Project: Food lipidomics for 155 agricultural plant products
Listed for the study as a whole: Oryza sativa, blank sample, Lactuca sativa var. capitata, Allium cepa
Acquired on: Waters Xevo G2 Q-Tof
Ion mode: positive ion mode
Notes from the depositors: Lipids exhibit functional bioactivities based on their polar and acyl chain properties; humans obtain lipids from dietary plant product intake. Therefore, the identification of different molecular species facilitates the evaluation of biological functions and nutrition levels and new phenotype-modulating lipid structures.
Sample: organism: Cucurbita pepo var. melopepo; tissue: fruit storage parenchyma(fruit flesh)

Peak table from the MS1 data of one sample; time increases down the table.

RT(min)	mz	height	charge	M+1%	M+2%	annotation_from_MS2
0.24	383.115	4.0e3	-	-	-
0.24	188.069	2.5e3	-	-	-
0.28	203.053	1.7e5	1	7	-
0.28	219.027	4.8e4	-	-	-
0.28	132.103	4.4e4	-	-	-
0.28	166.087	3.1e4	-	-	-
0.28	180.087	2.5e4	1	5	21
0.28	127.040	1.3e4	-	-	-
0.28	305.063	1.3e4	-	-	-
0.28	145.051	1.2e4	-	-	-
0.28	198.098	1.1e4	-	-	-
0.28	116.072	9.4e3	-	-	-
0.28	300.108	7.2e3	-	-	-
0.28	205.098	7.0e3	-	-	-
0.28	138.055	4.7e3	-	-	-
0.28	247.044	3.9e3	-	-	-
0.28	319.098	3.6e3	-	-	-
0.28	130.160	3.0e3	-	-	-
0.28	195.123	2.8e3	-	-	-
0.28	151.097	2.8e3	-	-	-
0.28	152.059	2.3e3	-	-	-
0.28	189.041	2.2e3	-	-	-
0.31	268.104	5.8e4	1	16	-	C10H14N5O4+
0.31	136.063	3.7e4	1	7	-
0.31	156.078	6.2e3	-	-	-
0.31	147.078	5.4e3	-	-	-
0.31	250.095	4.5e3	-	-	-
0.31	197.118	3.0e3	-	-	-
0.31	130.050	2.8e3	-	-	-
0.31	252.108	2.6e3	-	-	-
0.31	172.134	2.3e3	-	-	-
0.31	104.071	2.3e3	-	-	-
0.34	207.139	9.1e3	1	17	-
0.34	225.148	4.6e3	-	-	-
0.36	209.153	2.9e3	-	-	-
0.37	211.170	4.7e3	-	-	-
0.37	214.180	4.5e3	-	-	-
0.37	171.149	2.1e3	-	-	-
0.39	226.181	1.1e4	-	-	-
0.39	244.191	8.4e3	1	13	-
0.39	266.174	2.1e3	-	-	-
0.44	193.159	4.1e3	1	14	-
0.44	175.149	2.9e3	-	-	-
0.45	228.196	5.3e4	1	15	2
0.45	250.178	3.8e3	-	-	-
0.61	269.201	4.8e3	-	-	-
0.64	146.981	2.0e3	-	-	-
0.66	267.185	2.2e3	-	-	-
0.71	144.983	3.6e3	-	-	-
0.78	256.224	2.0e3	-	-	-
0.94	149.932	2.2e3	-	-	-
0.99	452.322	6.2e3	1	28	-
1.03	294.203	2.0e3	-	-	-
1.18	293.211	2.4e3	-	-	-
1.19	478.336	7.7e3	-	-	-
1.20	277.216	7.3e3	1	21	-
1.26	460.325	5.0e4	1	28	4
1.28	316.284	4.6e4	1	20	-
1.30	430.315	9.2e3	1	20	4
1.30	400.305	3.8e3	-	-	-
1.32	279.158	9.7e3	1	18	-
1.32	149.023	8.1e3	-	-	-
1.35	298.273	1.3e5	1	21	2	C18H36NO2+
1.35	280.263	3.6e4	1	18	3
1.35	147.932	2.7e3	-	-	-
1.39	320.252	2.5e3	-	-	-
1.51	318.301	1.4e4	1	17	3
1.56	370.297	2.6e3	-	-	-
1.62	607.255	5.4e3	1	43	-
1.65	532.347	3.4e3	1	30	-
1.65	537.303	3.1e3	-	-	-
1.68	342.300	5.3e4	1	22	-
1.74	479.239	4.5e3	1	27	-
1.76	458.311	2.6e4	1	25	-
1.76	423.274	8.6e3	1	28	-
1.76	528.319	3.1e3	-	-	-
1.78	463.266	1.5e4	1	27	-
1.82	345.259	2.3e3	-	-	-
1.83	322.274	1.2e5	1	23	-
1.83	554.367	6.2e3	1	33	-
1.86	504.324	3.9e4	1	33	-
1.86	487.297	7.0e3	1	44	-
1.86	364.287	4.8e3	-	-	-
1.86	588.353	4.3e3	-	-	-
1.86	545.349	2.7e3	-	-	-
1.86	228.233	2.1e3	-	-	-
1.89	672.416	1.8e4	1	17	-
1.89	677.369	1.6e4	1	36	-
1.89	331.284	2.4e3	-	-	-
1.92	344.315	8.0e3	-	-	-
1.93	534.365	3.1e3	-	-	-
1.93	539.323	2.1e3	-	-	-
1.95	539.316	2.8e3	-	-	-
1.95	349.274	4.0e3	1	22	-
2.01	460.327	1.1e4	-	-	-
2.01	465.282	8.2e3	1	27	-
2.01	461.325	3.4e3	-	-	-
2.01	425.289	3.3e3	-	-	-
2.04	353.268	1.7e5	1	24	-	C21H36O4 [M+H]+
2.04	370.295	1.2e5	1	24	4	C21H40NO4+
2.04	375.250	6.3e4	1	21	-
2.04	261.222	3.4e4	1	20	-
2.04	335.257	1.3e4	-	-	-
2.04	391.223	1.1e4	1	17	-
2.04	359.278	3.3e3	-	-	-
2.04	711.544	2.0e3	-	-	-
2.10	525.461	1.1e4	-	-	-
2.11	556.383	3.8e3	-	-	-
2.13	324.289	7.1e4	1	26	-
2.13	346.271	5.0e3	-	-	-
2.14	515.319	1.2e4	-	-	-
2.14	510.363	1.2e4	1	25	-
2.14	331.283	8.6e3	1	23	-
2.17	566.381	5.0e5	1	30	7
2.17	588.363	8.7e3	-	-	-
2.17	423.309	4.6e3	1	42	-
2.17	493.337	1.9e3	-	-	-
2.20	352.320	6.5e3	-	-	-
2.25	436.325	2.9e4	1	25	-
2.25	401.288	2.4e4	1	23	-
2.25	859.572	9.3e3	1	63	-
2.28	441.282	2.7e4	-	-	-
2.28	457.255	5.9e3	-	-	-
2.31	532.384	9.9e3	1	24	-
2.31	427.302	3.9e3	-	-	-
2.34	355.283	7.0e4	-	-	-
2.34	372.310	6.8e4	-	-	-
2.34	377.265	5.1e4	1	22	-	C21H38NaO4+
2.34	263.237	3.3e4	-	-	-
2.34	321.241	3.0e3	-	-	-
2.38	593.275	2.0e5	1	39	8
2.38	700.447	1.3e4	-	-	-
2.38	705.401	8.2e3	-	-	-
2.41	423.309	1.5e4	1	23	-
2.41	418.329	2.7e3	-	-	-
2.43	256.263	2.8e4	-	-	-
2.43	149.931	3.5e3	-	-	-
2.45	296.259	2.0e4	-	-	-
2.45	385.127	6.0e3	-	-	-
2.45	301.214	3.8e3	-	-	-
2.45	147.932	3.6e3	-	-	-
2.51	354.335	4.2e3	-	-	-
2.55	331.283	7.3e4	1	19	-
2.55	353.265	5.2e4	1	20	3
2.55	313.273	2.3e4	1	18	-
2.55	348.310	1.8e4	-	-	-
2.55	349.272	1.2e4	-	-	-
2.55	683.542	1.1e4	1	45	-	C38H76NaO8+
2.55	369.239	5.9e3	1	19	-
2.55	598.427	5.3e3	1	48	-
2.55	667.568	3.9e3	-	-	-
2.55	337.292	3.2e3	-	-	-
2.55	350.281	2.1e3	-	-	-
2.64	600.415	6.7e3	1	57	-
2.65	282.279	1.5e4	1	24	-
2.67	379.281	7.6e3	1	26	-
2.67	357.300	6.3e3	-	-	-
2.67	374.326	2.4e3	1	22	-
2.69	394.334	3.0e3	-	-	-
2.69	427.358	2.1e3	-	-	-
2.72	282.221	3.3e3	-	-	-
2.74	298.274	6.8e3	-	-	-
2.74	469.316	4.1e3	-	-	-
2.74	464.357	3.8e3	1	35	-
2.74	149.932	3.3e3	-	-	-
2.75	190.958	2.6e3	-	-	-
2.75	429.318	2.3e3	-	-	-
2.77	228.196	5.8e4	1	15	-
2.77	349.273	3.0e4	1	27	4
2.77	444.378	1.4e4	-	-	-
2.77	408.308	6.4e3	1	32	-
2.77	209.154	6.4e3	-	-	-
2.77	193.159	4.5e3	-	-	-
2.77	163.150	4.4e3	-	-	-
2.77	270.242	3.8e3	-	-	-
2.77	209.179	2.4e3	-	-	-
2.79	173.133	7.7e3	-	-	-
2.79	107.050	4.7e3	-	-	-
2.79	244.192	4.3e3	-	-	-
2.79	226.181	4.2e3	-	-	-
2.79	191.142	2.9e3	-	-	-
2.79	423.231	2.7e3	-	-	-
2.79	424.282	2.6e3	-	-	-
2.90	298.213	6.4e3	2	38	-
2.91	228.195	3.3e4	1	14	-
2.91	244.191	1.3e4	-	-	-
2.91	173.132	5.1e3	-	-	-
2.91	408.308	4.4e3	1	17	-
2.91	424.280	3.0e3	-	-	-
2.91	198.186	2.5e3	-	-	-
2.91	211.169	2.0e3	-	-	-
2.94	284.294	3.1e4	1	17	-
2.94	444.378	4.6e3	1	41	-
2.94	408.310	4.5e3	1	17	-
2.94	193.159	3.0e3	-	-	-
2.94	181.159	2.7e3	-	-	-
2.94	175.147	2.0e3	-	-	-
3.01	267.144	2.4e3	-	-	-
3.01	600.414	1.9e3	-	-	-
3.01	601.423	4.5e3	1	44	-
3.01	188.959	2.1e3	-	-	-
3.01	427.355	4.3e3	1	30	-
3.02	310.309	8.5e3	1	23	-
3.03	397.267	2.6e3	-	-	-
3.04	381.296	1.6e4	1	21	4
3.04	359.315	1.2e4	1	23	-
3.04	376.342	4.4e3	-	-	-
3.04	341.303	2.6e3	-	-	-
3.08	595.396	4.3e3	-	-	-
3.08	590.440	2.8e3	1	43	-
3.11	429.368	2.4e3	-	-	-
3.15	336.323	3.2e3	-	-	-
3.19	351.288	4.0e3	1	18	-
3.19	601.418	2.4e3	-	-	-
3.19	261.147	2.1e3	-	-	-
3.21	391.283	1.4e5	1	25	4
3.21	149.024	1.2e4	1	8	-
3.21	413.265	8.8e3	1	29	-
3.21	279.159	6.9e3	1	21	-
3.21	798.584	4.7e3	-	-	-
3.21	429.239	3.9e3	1	31	-
3.21	449.336	3.1e3	-	-	-
3.21	422.327	2.5e3	1	35	-
3.23	167.035	4.7e3	-	-	-
3.23	261.151	2.4e3	-	-	-
3.24	592.455	1.0e4	-	-	-
3.24	597.411	8.5e3	-	-	-
3.25	585.428	2.0e3	-	-	-
3.27	371.314	1.5e4	1	21	4
3.29	736.491	2.5e3	-	-	-
3.36	592.456	4.5e4	1	37	-
3.36	575.429	1.2e4	-	-	-
3.36	597.411	1.1e4	1	39	-
3.36	1171.832	6.7e3	1	70	-
3.36	312.325	4.3e3	1	24	-
3.38	395.367	4.2e3	-	-	-
3.38	613.386	2.6e3	-	-	-
3.44	338.341	2.9e5	1	26	3
3.44	675.674	8.5e4	1	47	-	C44H87N2O2+
3.44	360.322	9.6e3	-	-	-
3.44	720.537	3.0e3	-	-	-
3.46	594.470	6.5e4	1	44	9	C35H64NO6+
3.46	599.426	1.1e4	1	35	-
3.46	738.502	1.0e4	-	-	-
3.46	1175.858	4.2e3	-	-	-
3.46	915.781	3.1e3	-	-	-
3.46	149.932	2.0e3	-	-	-
3.49	806.545	3.6e3	-	-	-
3.49	615.402	2.1e3	-	-	-
3.52	807.537	2.1e3	-	-	-
3.54	419.315	4.0e4	1	28	6
3.58	551.423	4.0e4	1	40	-
3.58	568.426	3.7e4	1	54	13
3.60	959.567	1.8e4	-	-	-
3.60	399.345	1.1e4	-	-	-
3.60	715.506	5.3e3	-	-	-
3.60	520.420	2.2e3	-	-	-
3.64	954.610	6.1e4	1	58	19
3.64	784.537	2.2e4	-	-	-
3.64	834.535	1.3e4	-	-	-
3.64	558.486	1.0e4	-	-	-
3.64	740.518	3.5e3	-	-	-
3.64	836.540	2.1e3	-	-	-
3.67	954.616	9.0e3	-	-	-
3.67	850.542	8.9e3	-	-	-
3.67	789.492	5.4e3	-	-	-
3.69	720.539	9.6e3	1	52	-
3.69	808.551	4.0e3	1	60	-
3.69	433.331	3.0e3	1	31	-
3.69	742.517	2.1e3	-	-	-
3.69	170.129	1.9e3	-	-	-
3.70	808.556	5.0e3	1	47	-
3.70	400.352	2.0e3	-	-	-
3.76	716.521	8.4e3	-	-	-
3.77	784.553	3.5e4	1	48	-
3.77	732.560	1.5e4	-	-	-
3.77	789.514	4.6e3	-	-	-
3.77	698.553	4.4e3	-	-	-
3.81	957.631	1.5e4	-	-	-
3.81	568.426	1.4e4	1	43	11
3.84	429.372	3.5e4	-	-	-	C29H49O2+
3.84	551.421	3.1e3	1	53	14
3.84	431.376	2.0e3	-	-	-
3.87	797.507	2.1e3	-	-	-
3.90	714.549	4.4e5	-	-	-
3.90	696.538	6.2e4	1	41	-	C40H74NO8+
3.90	792.559	4.8e4	1	42	-
3.90	552.498	1.1e4	-	-	-
3.90	737.532	5.4e3	1	33	-
3.93	427.377	3.4e4	1	28	-	C26H51O4+
3.93	447.345	1.3e4	-	-	-
3.93	444.404	1.1e4	1	22	-
3.96	932.626	6.0e4	-	-	-
4.00	786.571	1.4e4	1	33	-
4.00	700.562	3.4e3	-	-	-
4.04	558.488	1.8e5	1	42	-	C36H64NO3+
4.04	540.477	4.7e4	1	39	8
4.04	616.540	1.0e4	-	-	-
4.04	756.552	8.5e3	-	-	-
4.04	958.641	7.0e3	-	-	-
4.04	812.572	3.6e3	-	-	-
4.04	596.443	2.7e3	-	-	-
4.04	757.545	2.0e3	1	51	-
4.07	580.470	9.7e3	1	34	8
4.07	445.364	3.5e3	-	-	-
4.08	782.565	2.4e3	1	66	-
4.08	446.418	2.1e3	-	-	-
4.10	714.503	2.7e3	1	54	-
4.11	799.532	9.3e3	1	47	-
4.11	685.540	2.0e3	1	41	-
4.12	794.576	2.1e4	1	46	-
4.14	392.287	2.8e3	1	13	-
4.14	277.213	2.3e3	-	-	-
4.18	934.643	4.7e4	1	52	16
4.18	939.600	9.7e3	1	53	-
4.20	552.498	2.8e5	1	39	-
4.20	534.487	1.5e5	1	37	7
4.20	582.487	5.0e4	1	39	-	C36H65NNaO3+
4.20	610.551	1.0e4	-	-	-
4.20	574.480	9.3e3	1	31	-
4.24	758.571	8.6e3	1	47	9
4.24	661.537	2.5e3	-	-	-
4.28	560.504	1.6e5	-	-	-
4.28	562.510	1.5e4	-	-	-
4.28	618.551	4.2e3	-	-	-
4.28	688.494	3.7e3	-	-	-
4.31	770.577	6.3e4	1	44	12
4.31	460.438	1.6e4	-	-	-
4.31	443.408	1.5e4	1	38	-
4.31	775.529	1.3e4	1	42	10
4.31	716.521	1.0e4	-	-	-
4.31	796.594	7.4e3	1	52	32
4.31	690.503	3.3e3	-	-	-
4.31	784.590	3.2e3	1	30	-
4.31	791.505	2.5e3	-	-	-
4.34	960.659	3.2e4	1	56	18
4.34	965.617	1.2e4	1	42	-
4.34	796.585	9.1e3	1	42	26
4.36	554.514	3.3e4	1	41	-	C34H67NO4 [M+H]+
4.36	604.492	4.0e3	1	41	-
4.36	774.282	2.6e3	-	-	-
4.36	170.125	2.2e3	-	-	-
4.38	556.526	1.0e4	1	29	-
4.38	576.495	2.9e3	-	-	-
4.40	558.487	1.9e4	1	35	-
4.40	542.511	3.8e3	-	-	-
4.40	696.542	3.7e3	1	51	23
4.43	536.503	4.2e5	1	37	-	C34H66NO3+
4.43	518.493	1.2e5	1	39	8	C34H65NO3 [M+H-H2O]+
4.43	772.591	1.4e4	1	37	-
4.43	594.555	1.0e4	-	-	-
4.43	684.530	2.5e3	-	-	-
4.47	630.508	5.3e5	1	43	11	DG 36:6, C39H64O5 [M+NH4]+
4.47	584.502	3.6e4	1	45	-
4.47	642.554	2.2e3	-	-	-
4.50	430.379	5.4e4	1	36	-
4.50	613.481	3.5e4	1	47	7
4.50	635.464	2.8e4	1	40	10
4.50	429.372	2.4e4	-	-	-
4.50	671.535	1.8e4	1	40	13	C41H71N2O5+
4.50	595.472	1.6e4	-	-	-
4.50	651.439	1.4e4	1	34	17
4.50	719.386	2.1e3	-	-	-
4.50	700.546	2.0e3	-	-	-
4.53	562.519	8.8e3	1	34	-
4.53	644.524	6.2e3	1	46	-
4.53	760.591	2.3e3	-	-	-
4.57	777.548	3.8e3	1	35	-
4.57	580.492	3.6e3	-	-	-
4.57	544.516	1.9e3	-	-	-
4.59	962.673	8.4e3	1	53	17
4.59	618.504	3.1e3	1	45	30
4.60	538.518	4.8e3	-	-	-
4.60	967.625	4.7e3	-	-	-
4.61	427.376	2.2e3	1	34	-
4.62	907.508	3.1e3	-	-	-
4.62	685.541	2.8e3	-	-	-
4.62	607.513	4.5e3	1	30	-
4.62	427.384	2.2e3	1	33	-
4.62	798.601	2.0e3	1	65	25
4.64	748.592	1.6e4	1	50	14
4.64	606.508	1.0e4	-	-	-
4.64	753.547	8.2e3	1	47	-
4.64	683.523	6.9e3	1	59	-
4.66	560.503	2.3e4	1	39	6
4.69	618.554	2.5e3	1	34	-
4.73	653.452	1.5e4	1	49	14
4.73	586.517	9.9e3	-	-	-
4.73	646.539	6.2e3	1	48	15
4.75	660.551	3.1e3	-	-	-
4.78	632.524	4.5e5	1	44	11	DG 36:5, C39H66O5 [M+NH4]+
4.78	615.498	3.1e4	1	47	8
4.78	637.479	3.0e4	1	45	-
4.78	597.488	1.9e4	1	44	9
4.78	673.550	1.6e4	1	55	13	C41H73N2O5+
4.78	594.507	6.9e3	-	-	-
4.78	540.531	2.0e3	1	30	-
4.81	228.196	1.9e3	-	-	-
4.84	537.534	4.1e4	1	44	-
4.84	621.508	2.3e3	1	28	-
